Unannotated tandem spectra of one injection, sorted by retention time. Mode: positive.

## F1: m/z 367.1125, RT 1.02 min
strong (>30%): 190.048 218.079 367.113
medium (5-30%): 86.055 106.051 147.075 152.051 163.027 172.073 193.769 200.069 215.095 219.087 220.083 234.941 241.085 262.074 305.117

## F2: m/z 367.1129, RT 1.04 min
strong (>30%): 190.049 218.081 323.122 367.112
medium (5-30%): 117.092 130.063 136.061 167.001 175.089 200.072 262.076 286.158 305.122 306.122 324.170 335.662 357.687 365.037

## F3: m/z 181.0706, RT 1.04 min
strong (>30%): 84.078 86.095 91.053 113.964 114.984 120.062 122.093 130.081 131.973 135.032 138.068 141.951 157.971 159.966 162.126 163.068 174.989 176.979

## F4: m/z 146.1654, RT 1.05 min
strong (>30%): 146.164
medium (5-30%): 75.088 100.077 100.109 112.111 127.074 129.054 129.134

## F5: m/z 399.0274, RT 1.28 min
strong (>30%): 176.992 195.000 213.013 297.012
medium (5-30%): 89.061 158.979 169.138 174.969 234.120 279.004 286.024 297.951 302.986 306.169 314.127 315.023 352.060 387.974

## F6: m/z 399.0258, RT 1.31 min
strong (>30%): 176.987 195.000 297.011
medium (5-30%): 133.970 158.973 192.975 196.994 213.008 242.067 279.002 281.001 295.001 307.120 337.005 351.200 353.102 370.026 375.783

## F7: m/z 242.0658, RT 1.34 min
strong (>30%): 137.023
medium (5-30%): 88.038 106.047 213.012 242.068
weak (<5%): 103.020 120.965 127.032 130.005 138.026 156.048 194.993 214.014 216.167 218.024 224.057

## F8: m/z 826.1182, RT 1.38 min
strong (>30%): 188.068 622.034
medium (5-30%): 136.058 205.096 206.098 246.915 270.069 380.775 410.224 418.680 478.981 540.021 544.072 558.016 599.130 623.044 625.112 797.388

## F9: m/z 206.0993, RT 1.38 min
strong (>30%): 146.059 188.069
medium (5-30%): 118.063 132.081 143.072 144.079 159.090 170.060 189.074
weak (<5%): 130.065 142.063

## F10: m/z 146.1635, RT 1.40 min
strong (>30%): 146.164
medium (5-30%): 118.065 129.138
weak (<5%): 86.095 112.113 129.969 140.953

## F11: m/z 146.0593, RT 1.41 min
strong (>30%): 75.089 112.111 113.111 118.067 129.141 146.058
medium (5-30%): 121.966 129.121 129.970 133.960

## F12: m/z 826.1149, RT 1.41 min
strong (>30%): 622.027
medium (5-30%): 117.061 146.058 188.070 189.067 205.098 269.936 285.953 351.954 540.004 623.029 751.042
weak (<5%): 227.926 268.927 455.969 478.002 556.170 755.149

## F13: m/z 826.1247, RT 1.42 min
strong (>30%): 205.098 622.028
medium (5-30%): 188.070 206.103 331.953 477.988 623.026
weak (<5%): 129.104 132.078 189.070 330.089 391.977 393.982 513.568 540.021 735.439 748.103 787.259

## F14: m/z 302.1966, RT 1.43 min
strong (>30%): 302.198
medium (5-30%): 102.089 114.090 123.117 128.108 171.151 184.166 185.161 187.104 188.067 205.093 211.119 236.082 241.078 251.041 262.984 286.168 300.197

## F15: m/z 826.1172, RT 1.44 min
strong (>30%): 622.030
medium (5-30%): 188.069 189.071 205.092 415.973 558.020 623.029
weak (<5%): 144.077 146.060 206.097 228.094 351.952 397.210 540.010 547.180

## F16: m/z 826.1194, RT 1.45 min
strong (>30%): 622.026
medium (5-30%): 146.058 188.071 205.095 206.096 539.999 558.012 623.032
weak (<5%): 142.069 189.075 192.967 219.203 288.074 289.946 475.994

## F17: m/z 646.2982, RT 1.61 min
strong (>30%): 644.012
medium (5-30%): 115.050 167.066 169.134 175.027 183.115 298.173 314.097 316.184 378.147 383.152 482.101 527.262 540.026 572.100 593.026 631.304 646.306

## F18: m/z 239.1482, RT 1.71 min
strong (>30%): 89.059 133.083 239.150
medium (5-30%): 98.981 106.051 129.102 132.096 134.090 136.073 138.949 141.017 152.099 167.080 177.107 184.971 192.007 193.035 194.092

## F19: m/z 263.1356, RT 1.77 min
strong (>30%): 261.129 263.134
medium (5-30%): 86.096 120.078
weak (<5%): 104.052 121.090 206.136 235.118 245.088 252.089 253.131

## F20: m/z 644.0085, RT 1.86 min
strong (>30%): 644.011
medium (5-30%): 97.024 215.140 223.071 292.060 293.037 321.054 334.116 393.965 400.158 419.499 449.848 457.241 480.249 519.282 555.138 596.916 617.093

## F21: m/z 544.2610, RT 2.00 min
strong (>30%): 187.107
medium (5-30%): 129.105 199.071 201.126 215.152 230.105 231.093 245.116 256.178 286.174 301.142 314.188 340.151 358.162 430.225 499.046 542.302 542.731

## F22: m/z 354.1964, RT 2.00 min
strong (>30%): 129.105 354.197
medium (5-30%): 84.044 84.080 86.096 113.058 120.080 133.846 143.121 165.055 182.080 187.101 224.137 230.119 252.131 288.117 303.102 352.184

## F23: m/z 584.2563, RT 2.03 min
strong (>30%): 584.257
medium (5-30%): 120.081 157.093 171.072 217.095 218.101 226.115 231.095 244.123 249.106 272.122 318.145 350.153 419.193 437.209 438.201 548.236 566.239

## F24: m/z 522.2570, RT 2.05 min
strong (>30%): 136.076 187.106
medium (5-30%): 120.080 188.108 209.087 216.094 244.092 301.116 318.149 350.136 350.169 351.175 411.032 433.208 519.282 520.251 520.724 522.259

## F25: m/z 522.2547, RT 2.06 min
strong (>30%): 187.106
medium (5-30%): 86.093 127.050 137.077 155.079 188.110 227.070 244.094 279.089 303.169 310.143 313.192 318.151 350.163 352.179 373.165 519.226 522.254

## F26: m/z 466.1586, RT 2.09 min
strong (>30%): 466.159
medium (5-30%): 98.058 104.053 116.073 127.085 135.118 136.072 169.095 184.110 187.068 203.106 243.965 257.088 260.133 273.157 283.108 316.134 464.252

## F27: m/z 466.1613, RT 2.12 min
strong (>30%): 466.158
medium (5-30%): 120.082 136.073 159.076 169.097 171.157 173.129 187.112 191.062 212.102 230.076 237.144 239.089 240.172 247.081 322.169 424.156 444.739

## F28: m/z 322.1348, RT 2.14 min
strong (>30%): 320.137
medium (5-30%): 84.081 86.098 120.079 130.049 143.120 187.103 244.160 261.127 262.139 322.134
weak (<5%): 129.100 130.092 150.089 156.079 158.091 194.792 287.807

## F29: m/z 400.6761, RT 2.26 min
strong (>30%): 251.100
medium (5-30%): 85.038 86.095 88.037 127.087 133.058 136.073 146.062 188.114 191.088 202.106 213.084 229.149 252.099 279.095 293.156 377.005 393.713

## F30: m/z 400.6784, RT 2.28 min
strong (>30%): 136.075 251.101
medium (5-30%): 101.110 115.956 119.050 130.066 146.055 148.062 187.107 201.124 202.104 215.140 229.151 241.115 252.105 269.055 279.105 298.099

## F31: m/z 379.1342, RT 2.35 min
strong (>30%): 377.139 379.136
medium (5-30%): 86.096 130.086 136.073 261.127 277.098 319.138
weak (<5%): 90.055 120.081 130.106 155.087 159.034 194.096 242.155 245.171 377.062 377.241

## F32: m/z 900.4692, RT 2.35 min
strong (>30%): 199.143 231.099 429.232 528.301 656.366 900.470
medium (5-30%): 171.111 171.149 208.110 300.193 355.151 358.188 373.172 411.221 430.231 458.227 557.298 657.354

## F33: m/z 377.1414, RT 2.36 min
strong (>30%): 377.143
medium (5-30%): 319.133
weak (<5%): 86.094 120.076 129.103 145.056 159.113 181.065 201.124 215.039 215.066 237.045 283.148 320.158 328.675 359.102 368.178 369.834

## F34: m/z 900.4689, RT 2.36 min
strong (>30%): 199.143 231.098 245.113 429.233 656.364 900.465
medium (5-30%): 171.147 201.122 203.102 282.178 300.187 355.159 373.170 411.222 430.236 500.310 528.292 539.286

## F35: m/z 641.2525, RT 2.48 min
strong (>30%): 371.227
medium (5-30%): 89.059 133.084 156.011 157.016 177.114 265.161 271.031 372.232
weak (<5%): 178.118 243.084 247.123 283.175 284.196 287.134 327.193

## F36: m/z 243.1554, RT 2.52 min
strong (>30%): 86.095 243.155
medium (5-30%): 84.079 85.082 113.072 120.083 129.106 141.115 143.056 147.099 151.050 156.107 167.156 183.101 199.183 214.975 225.097 241.063

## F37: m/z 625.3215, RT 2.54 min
strong (>30%): 622.029
medium (5-30%): 540.006 623.033
weak (<5%): 245.937 247.930 287.950 331.953 393.971 413.978 477.988 558.018

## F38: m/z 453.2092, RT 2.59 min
strong (>30%): 451.215 453.210
medium (5-30%): 393.209

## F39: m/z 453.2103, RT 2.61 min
strong (>30%): 451.215
medium (5-30%): 393.208 453.213
weak (<5%): 394.213

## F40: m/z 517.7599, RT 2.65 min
strong (>30%): 159.078 438.728 439.225
medium (5-30%): 86.094 131.081 133.063 147.112 173.134 201.117 219.103 226.120 229.153 258.106 440.236 500.327 508.757 509.263 515.299

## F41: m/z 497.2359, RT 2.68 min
strong (>30%): 497.236
weak (<5%): 136.075 187.108 201.087 229.119 235.116 241.085 246.149 249.155 255.111 277.155 286.136 314.203 381.113 385.190 390.238 426.771 495.253

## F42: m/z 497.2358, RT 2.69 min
strong (>30%): 495.241 497.235
medium (5-30%): 437.234
weak (<5%): 120.082 129.101 438.239

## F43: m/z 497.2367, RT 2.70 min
strong (>30%): 495.242 497.235
medium (5-30%): 437.236

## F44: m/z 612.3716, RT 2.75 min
strong (>30%): 185.127 244.126 256.165 612.370
medium (5-30%): 157.133 185.167 186.123 201.121 245.130 246.135 253.127 280.128 345.164 357.165 369.250 411.140 603.739 609.328

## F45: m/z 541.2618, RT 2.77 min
strong (>30%): 541.261
weak (<5%): 86.094 129.101 133.106 147.072 148.059 171.110 186.121 203.102 212.107 214.114 231.099 244.130 257.085 257.132 260.203 436.744 539.264

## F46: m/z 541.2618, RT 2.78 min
strong (>30%): 541.263
medium (5-30%): 539.264
weak (<5%): 173.054 177.120 185.128 187.111 205.099 214.116 217.080 228.131 244.129 245.109 251.103 354.115 436.736 437.244 453.223 486.270

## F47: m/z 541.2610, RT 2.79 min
strong (>30%): 539.267 541.262
medium (5-30%): 481.262
weak (<5%): 482.266

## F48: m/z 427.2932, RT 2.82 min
strong (>30%): 229.154
medium (5-30%): 86.095 120.080 129.099 169.134 199.145 215.139 228.138 230.157 273.135 334.177 425.216
weak (<5%): 111.095 129.067 197.135 249.123 299.173 325.235

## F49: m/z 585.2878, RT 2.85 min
strong (>30%): 585.288
weak (<5%): 120.081 156.081 161.129 183.147 187.109 200.135 229.150 247.122 265.122 273.192 342.076 358.196 452.296 463.755 547.327 583.290 583.344

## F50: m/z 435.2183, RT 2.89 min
strong (>30%): 435.216
medium (5-30%): 84.043 86.094 115.054 120.079 130.068 131.118 199.142 215.137 230.116 324.664 363.835 373.230 384.246 387.184 425.251 432.732 433.241

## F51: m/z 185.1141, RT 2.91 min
strong (>30%): 185.115
medium (5-30%): 116.070 117.981 155.973 163.118 165.113 178.985

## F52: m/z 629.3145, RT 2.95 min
strong (>30%): 627.323 629.315
medium (5-30%): 569.315
weak (<5%): 215.137 328.223 330.196 570.313 627.245

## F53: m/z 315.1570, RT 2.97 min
strong (>30%): 315.158
medium (5-30%): 86.095 89.063 120.078 129.098 166.087 188.111 207.057 233.071 277.095 293.143
weak (<5%): 161.068 174.071 221.142 227.102 249.113 271.058 313.166

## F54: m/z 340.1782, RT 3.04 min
strong (>30%): 340.179
medium (5-30%): 166.081 177.116
weak (<5%): 84.043 84.079 87.100 88.052 89.060 124.079 143.077 144.119 197.103 209.147 307.152 308.143 313.272 325.223 330.704

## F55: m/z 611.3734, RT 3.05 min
strong (>30%): 183.150 342.239 611.376
medium (5-30%): 136.077 171.111 177.115 187.106 197.127 199.104 201.121 211.139 252.132 343.237 413.279 608.376 608.395 609.338 609.387

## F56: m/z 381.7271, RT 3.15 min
strong (>30%): 89.058 133.086 144.076 166.090 188.103 210.115 373.219
medium (5-30%): 86.098 103.039 129.102 173.077 177.109 202.105 221.137 232.127 276.152 362.727 373.712

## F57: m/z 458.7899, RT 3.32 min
strong (>30%): 89.060 133.084 177.113 221.138 457.234
medium (5-30%): 80.054 131.068 134.087 144.076 155.096 166.089 188.102 199.123 210.116 243.155 245.185 265.160 450.276

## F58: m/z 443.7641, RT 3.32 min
strong (>30%): 89.059 103.037 124.080 133.084 177.112
medium (5-30%): 86.092 87.045 102.070 147.063 166.088 182.077 185.164 221.136 226.107 283.142 385.214 428.258 442.226

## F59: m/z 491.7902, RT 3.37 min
strong (>30%): 89.058 133.084 166.089 177.111 483.279
medium (5-30%): 86.096 144.074 188.101 199.126 210.116 221.136 232.133 276.155 472.288 472.794 480.800 481.306 483.778

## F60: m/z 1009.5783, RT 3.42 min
strong (>30%): 1009.576
medium (5-30%): 89.059 1005.607
weak (<5%): 133.084 159.118 161.096 169.100 185.094 227.145 229.125 229.157 315.197 319.189 587.345 1005.501 1006.635 1007.554 1007.637

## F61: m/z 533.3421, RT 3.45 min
strong (>30%): 89.059 133.084 177.111 193.048 519.242 524.828 525.330 527.308 527.807
medium (5-30%): 144.078 149.024 166.090 188.105 210.118 221.138 232.131 254.142 276.153

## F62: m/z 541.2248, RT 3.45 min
strong (>30%): 538.298 538.799 541.225
medium (5-30%): 539.299
weak (<5%): 229.155

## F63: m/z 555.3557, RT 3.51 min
strong (>30%): 89.058 133.086 177.112 549.318
medium (5-30%): 86.094 102.067 144.074 178.114 188.101 221.136 232.133 265.163 538.329 538.828 546.833 547.344 549.821 555.362

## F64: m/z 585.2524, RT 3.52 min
strong (>30%): 582.323 582.827 585.251
medium (5-30%): 583.330
weak (<5%): 133.083

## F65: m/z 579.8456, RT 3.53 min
strong (>30%): 89.059 133.084 177.112 193.047 563.266 568.851 571.333 571.835 579.844
medium (5-30%): 144.077 166.090 188.103 221.139 232.131 265.163 569.349 577.370 577.867

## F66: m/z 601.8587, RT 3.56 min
strong (>30%): 89.058 133.085 177.110 593.350 599.380 601.856
medium (5-30%): 166.088 188.103 210.113 221.138 232.128 243.153 276.150 590.869 591.370 593.845 594.348 599.884

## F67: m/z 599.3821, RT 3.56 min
strong (>30%): 89.058 133.084 144.074 177.112 590.868 591.370 593.351
medium (5-30%): 131.072 166.089 188.103 210.112 221.133 232.132 243.153 254.141 295.688 594.362 599.384

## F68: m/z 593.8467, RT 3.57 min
strong (>30%): 89.059 133.084 177.112
medium (5-30%): 87.044 117.091 124.079 131.065 166.089 175.095 178.114 188.102 210.115 221.139 232.131 243.150 254.143 590.862 593.848

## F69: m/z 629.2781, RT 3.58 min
strong (>30%): 626.349 626.853 629.278
medium (5-30%): 627.353
weak (<5%): 183.113 183.929 185.133 348.221 564.408 609.290 626.280

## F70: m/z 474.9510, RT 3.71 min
strong (>30%): 89.059 133.086
medium (5-30%): 87.041 102.070 134.089 144.074 146.092 155.097 166.092 177.110 178.117 188.103 199.123 210.115 221.138 222.139 232.137 243.147

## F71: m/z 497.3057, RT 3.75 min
strong (>30%): 89.058 133.084 177.111
medium (5-30%): 80.055 102.066 117.091 124.080 131.068 144.078 146.093 155.098 166.089 168.109 178.119 188.101 199.122 210.115 221.139

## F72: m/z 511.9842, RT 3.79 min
strong (>30%): 89.058 102.068 133.085 177.110
medium (5-30%): 80.054 87.043 124.079 146.094 155.098 166.085 175.097 188.103 195.091 210.116 221.139 232.125 243.148 265.166

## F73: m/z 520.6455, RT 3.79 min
strong (>30%): 89.058 133.085 155.100 177.111
medium (5-30%): 80.054 87.044 102.068 107.068 124.079 144.078 146.092 175.096 178.115 190.120 199.123 210.117 221.138 243.153

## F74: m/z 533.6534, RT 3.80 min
strong (>30%): 89.059 133.084 177.111 221.136
medium (5-30%): 80.056 102.067 124.080 144.077 146.092 155.097 166.090 199.126 203.073 210.118 232.130 243.146 254.144 287.182

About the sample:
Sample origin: Homo sapiens
MS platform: maXis
Study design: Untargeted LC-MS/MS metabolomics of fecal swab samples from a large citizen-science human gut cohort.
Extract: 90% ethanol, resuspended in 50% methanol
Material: feces
Title: AmericanGut3K dataset
Tags: Fecal
Repository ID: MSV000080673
